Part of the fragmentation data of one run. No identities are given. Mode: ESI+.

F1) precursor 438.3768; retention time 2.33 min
# Ion m/z	I(rel)
438.375	875
421.350	655
421.290	98
378.201	187
239.149	1000
195.119	107
149.022	139
133.085	234
89.059	150
59.063	134

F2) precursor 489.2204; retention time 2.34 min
# Ion m/z	I(rel)
489.220	1000
429.227	151
429.213	167
385.198	728
345.207	163
294.998	660
250.993	139
237.080	130
232.986	362
148.889	183

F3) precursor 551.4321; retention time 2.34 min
# Ion m/z	I(rel)
551.425	862
491.214	143
471.368	233
431.189	647
413.327	328
313.203	247
295.198	1000
245.115	135
232.990	131
184.075	277

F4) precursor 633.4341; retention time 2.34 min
# Ion m/z	I(rel)
633.438	188
573.414	1000
573.145	84
539.231	82
492.372	176
453.172	75
377.204	68
351.245	124
351.225	97
345.208	115

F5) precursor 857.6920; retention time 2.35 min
# Ion m/z	I(rel)
857.689	348
839.551	161
821.485	83
797.531	128
797.502	116
797.386	82
680.494	76
601.454	1000
363.219	129
345.207	868

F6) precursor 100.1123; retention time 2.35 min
# Ion m/z	I(rel)
100.114	502
83.088	706
55.057	1000
53.042	47

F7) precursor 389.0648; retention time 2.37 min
# Ion m/z	I(rel)
389.063	55
371.055	181
348.189	10
329.232	30
329.019	11
195.036	1000
152.991	18
134.979	38
116.968	275

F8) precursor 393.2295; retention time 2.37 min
# Ion m/z	I(rel)
393.228	200
376.279	87
376.256	301
358.245	48
351.227	120
335.334	53
335.303	105
333.210	1000
279.167	43
149.025	237

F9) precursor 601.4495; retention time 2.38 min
# Ion m/z	I(rel)
541.279	33
541.244	443
524.087	32
363.220	74
345.235	39
345.208	1000
301.140	37
294.984	72
195.037	150
116.968	46

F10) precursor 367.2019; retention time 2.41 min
# Ion m/z	I(rel)
349.251	450
325.240	260
309.171	338
309.109	338
309.035	580
307.231	1000
99.045	144
81.069	87
59.068	148
59.062	386

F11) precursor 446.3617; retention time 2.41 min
# Ion m/z	I(rel)
429.343	52
411.328	362
405.230	94
386.204	46
383.329	329
365.318	56
363.222	82
345.210	1000
327.235	56
326.203	118

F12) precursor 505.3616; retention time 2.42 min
# Ion m/z	I(rel)
462.264	997
445.231	419
342.302	490
325.203	717
321.234	712
305.230	463
217.020	927
116.978	143
89.060	62
59.063	1000

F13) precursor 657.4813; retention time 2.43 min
# Ion m/z	I(rel)
598.371	11
597.243	42
572.369	15
537.224	48
516.383	11
352.231	14
351.227	1000
345.211	22
327.224	10
314.990	13

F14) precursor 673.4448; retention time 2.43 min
# Ion m/z	I(rel)
614.351	1000
613.481	89
613.202	78
590.106	59
560.047	87
490.356	845
489.350	275
479.290	56
468.374	62
367.200	324

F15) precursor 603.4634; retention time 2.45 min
# Ion m/z	I(rel)
603.465	502
339.221	168
321.210	1000

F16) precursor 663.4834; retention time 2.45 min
# Ion m/z	I(rel)
663.481	59
603.465	875
381.233	78
339.221	172
322.213	11
321.210	1000

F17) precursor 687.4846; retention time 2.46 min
# Ion m/z	I(rel)
628.366	18
627.463	771
626.444	49
625.463	49
504.370	13
405.231	63
405.205	22
404.228	21
363.222	84
345.210	1000

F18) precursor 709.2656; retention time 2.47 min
# Ion m/z	I(rel)
709.264	1000
651.443	54
649.452	193
607.503	66
589.487	170
445.020	156
427.012	866
324.905	111
307.234	57
232.981	56

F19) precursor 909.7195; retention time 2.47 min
# Ion m/z	I(rel)
906.757	16
849.558	54
849.439	31
768.508	19
768.416	26
627.464	1000
627.335	20
626.447	98
363.221	62
345.209	793

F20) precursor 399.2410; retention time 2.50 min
# Ion m/z	I(rel)
340.235	156
339.232	273
321.208	1000
310.276	149
299.164	275
296.294	773
291.268	253
219.024	157
217.018	312
199.072	463

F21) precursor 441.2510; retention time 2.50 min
# Ion m/z	I(rel)
381.232	151
339.221	152
321.210	1000

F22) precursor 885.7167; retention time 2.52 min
# Ion m/z	I(rel)
885.715	177
603.465	1000
339.220	83
321.210	429

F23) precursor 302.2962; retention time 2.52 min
# Ion m/z	I(rel)
302.300	1000
285.227	96
285.203	48
284.295	265
272.284	73
239.240	39
217.022	72
105.033	26
97.099	25
67.055	31

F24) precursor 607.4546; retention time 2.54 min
# Ion m/z	I(rel)
607.456	870
590.339	63
547.356	174
413.282	65
343.214	68
325.203	1000
324.220	36
323.220	50
322.212	86
321.213	36

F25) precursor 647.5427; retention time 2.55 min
# Ion m/z	I(rel)
612.374	216
587.523	128
587.489	1000
587.151	118
439.338	224
365.270	631
343.194	285
343.136	135
323.242	335
305.233	692

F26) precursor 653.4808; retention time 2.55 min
# Ion m/z	I(rel)
653.476	238
635.412	38
618.364	41
593.508	31
593.221	21
515.389	20
477.361	145
389.231	23
371.225	1000
322.209	21

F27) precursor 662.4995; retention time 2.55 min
# Ion m/z	I(rel)
662.495	180
626.438	53
604.476	221
603.472	121
541.208	71
380.247	704
339.224	133
322.217	139
321.211	1000
184.076	84

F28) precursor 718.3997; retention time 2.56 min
# Ion m/z	I(rel)
659.339	100
659.280	75
598.262	48
577.410	106
524.402	89
524.367	1000
517.363	89
294.693	34
184.079	225
104.108	15

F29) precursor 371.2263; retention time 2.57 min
# Ion m/z	I(rel)
371.224	1000
329.006	35
311.253	67
268.264	103
232.976	16
208.860	15
195.036	204
129.055	28
116.968	119
59.062	91

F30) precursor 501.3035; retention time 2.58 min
# Ion m/z	I(rel)
441.258	59
441.240	32
441.194	22
399.251	16
381.229	418
381.163	36
339.220	177
322.209	22
321.210	1000
195.033	14

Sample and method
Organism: Homo sapiens
Sample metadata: material: cultured liver cells; strain: Huh-7; method: positive mode QTOF
Title: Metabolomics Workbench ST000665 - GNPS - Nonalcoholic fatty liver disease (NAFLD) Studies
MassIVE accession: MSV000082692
